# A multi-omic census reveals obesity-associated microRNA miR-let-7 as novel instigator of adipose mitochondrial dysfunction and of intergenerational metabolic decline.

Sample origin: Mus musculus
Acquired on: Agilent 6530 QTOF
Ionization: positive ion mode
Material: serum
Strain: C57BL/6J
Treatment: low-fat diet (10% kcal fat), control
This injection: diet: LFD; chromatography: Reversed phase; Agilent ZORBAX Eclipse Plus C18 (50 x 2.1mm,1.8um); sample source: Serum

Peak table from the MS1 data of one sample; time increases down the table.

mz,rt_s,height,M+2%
387.223,420,1.6e3,-
271.150,420,9.8e2,-
261.134,420,7.4e2,-
366.242,421,1.7e3,-
103.131,421,8.9e2,-
340.356,422,1.7e3,-
337.236,422,8.9e2,-
145.080,422,1.6e3,-
395.250,422,6.9e2,-
114.067,422,1.3e3,-
414.430,422,1.2e3,-
145.114,422,9.0e2,-
238.183,422,8.2e2,-
121.140,423,2.3e3,-
480.240,423,1.2e3,-
221.154,423,1.1e3,-
422.329,423,8.9e2,-
980.583,423,7.9e2,-
294.180,423,7.8e2,-
1020.768,423,7.7e2,-
434.333,423,1.5e3,-
417.294,423,1.2e3,-
455.301,423,1.0e3,-
186.984,423,7.8e2,-
330.260,423,7.3e2,-
862.525,423,1.1e3,-
135.003,423,1.0e3,-
899.438,423,9.3e2,-
238.179,423,8.8e2,-
459.283,423,8.7e2,-
227.124,424,2.5e3,-
184.985,424,2.1e3,-
393.235,424,7.7e2,-
501.166,424,1.0e3,-
178.122,424,6.9e2,-
405.300,425,8.8e2,-
391.283,425,7.9e2,-
273.169,425,7.5e2,-
440.355,425,7.4e2,-
396.331,425,9.8e2,-
124.087,425,9.6e2,-
337.224,425,9.5e2,-
186.980,425,8.0e2,-
294.183,425,7.7e2,-
257.304,425,7.2e2,-
313.236,426,3.7e3,-
291.253,426,1.8e3,-
340.362,426,1.2e3,-
401.281,426,9.8e2,-
229.268,426,9.4e2,-
393.242,426,8.8e2,-
357.263,426,2.5e3,-
335.275,426,1.5e3,-
722.493,426,7.6e2,-
143.959,426,7.1e2,-
308.278,426,2.3e3,-
392.172,426,1.4e3,-
352.315,427,3.0e3,-
997.689,427,1.0e3,-
459.275,427,7.0e2,-
147.077,427,8.4e2,-
899.444,427,1.0e3,-
340.355,428,1.4e3,-
261.132,428,1.1e3,-
178.125,428,6.8e2,-
163.075,428,9.3e2,-
297.242,428,7.2e2,-
128.150,429,7.5e2,-
519.325,429,1.9e3,-
121.137,429,1.7e3,-
158.964,429,1.0e3,-
365.136,429,2.2e3,-
122.095,429,1.4e3,-
586.309,429,1.2e3,-
426.313,429,8.9e2,-
391.285,429,7.0e2,-
273.162,430,6.9e2,-
331.262,430,8.6e2,-
243.133,430,8.4e2,-
90.507,430,7.1e2,-
330.263,430,2.9e3,-
184.985,430,1.9e3,-
351.196,430,1.3e3,-
100.184,430,8.2e2,-
417.300,431,1.3e3,-
831.412,431,1.1e3,-
145.113,431,8.5e2,-
340.361,431,1.6e3,-
357.259,431,9.7e2,-
308.282,431,1.1e3,-
1038.633,431,7.5e2,-
831.421,432,9.0e2,-
663.448,432,8.2e2,-
114.066,432,9.9e2,-
145.117,432,9.0e2,-
158.152,432,8.4e2,-
405.292,432,9.0e2,-
576.412,432,7.5e2,-
920.571,433,1.0e3,-
258.244,433,9.7e2,-
458.281,433,1.1e3,-
576.404,433,9.5e2,-
532.387,433,8.9e2,-
861.607,433,7.7e2,-
406.203,434,1.8e3,-
528.406,434,1.0e3,-
391.281,434,8.7e2,-
65.019,434,9.2e2,-
122.091,434,1.6e3,-
896.466,434,7.8e2,-
489.338,434,7.6e2,-
443.304,435,1.6e3,-
484.381,435,1.3e3,-
449.290,435,6.9e2,-
440.358,435,2.6e3,-
406.279,435,2.1e3,-
100.188,435,7.4e2,-
185.079,435,1.4e3,-
129.018,435,1.1e3,-
291.251,435,8.1e2,-
167.033,435,7.0e2,-
357.262,436,2.0e3,-
313.237,436,1.8e3,-
434.330,436,1.6e3,-
308.278,436,1.4e3,-
430.912,436,6.9e2,-
396.333,436,2.5e3,-
401.287,436,1.9e3,-
335.278,436,8.1e2,-
100.184,436,9.9e2,-
291.256,436,9.2e2,-
332.210,436,8.7e2,-
314.244,436,8.6e2,-
281.245,437,7.0e2,-
114.069,437,1.1e3,-
184.987,437,3.0e3,-
227.125,437,2.9e3,-
186.983,437,1.1e3,-
103.131,437,8.9e2,-
195.126,438,8.4e2,-
118.087,438,7.4e2,-
217.105,438,1.5e3,-
458.275,438,1.1e3,-
143.959,438,1.0e3,-
301.143,438,1.0e3,-
501.163,438,8.3e2,-
100.156,438,1.6e3,-
90.507,439,7.2e2,-
415.301,439,1.4e3,-
410.345,439,1.3e3,-
150.026,439,1.0e3,-
143.032,439,3.3e3,-
135.003,439,7.2e2,-
121.140,440,2.1e3,-
943.991,440,2.0e3,-
121.170,440,1.1e3,-
371.281,440,1.4e3,-
918.405,440,7.1e2,-
501.170,440,8.3e2,-
352.339,441,1.4e3,-
443.307,441,1.3e3,-
182.190,441,1.1e3,-
434.334,441,1.9e3,-
276.168,441,9.7e2,-
273.171,441,8.6e2,-
340.359,441,1.5e3,-
158.154,441,9.5e2,-
480.236,442,1.3e3,-
361.225,442,8.7e2,-
978.609,442,8.3e2,-
405.291,442,7.3e2,-
447.345,442,1.3e3,-
294.178,442,8.6e2,-
430.917,442,7.4e2,-
107.967,442,7.3e2,-
391.285,442,1.1e3,-
114.067,443,1.1e3,-
900.450,443,8.0e2,-
339.272,443,7.5e2,-
195.123,443,7.1e2,-
901.421,443,2.7e3,26
458.274,443,1.3e3,-
917.396,443,1.2e3,-
158.962,443,8.9e2,-
135.005,443,7.3e2,-
227.124,443,1.8e3,-
896.462,443,1.5e3,-
501.166,443,1.0e3,-
459.281,443,8.0e2,-
405.300,443,6.9e2,-
360.338,443,6.9e2,-
379.264,444,8.5e2,-
570.599,444,6.9e2,-
410.339,444,7.0e2,-
147.073,445,7.2e2,-
319.225,445,1.3e3,-
103.133,445,9.9e2,-
182.189,446,1.1e3,-
370.124,446,7.6e2,-
522.356,446,1.7e3,-
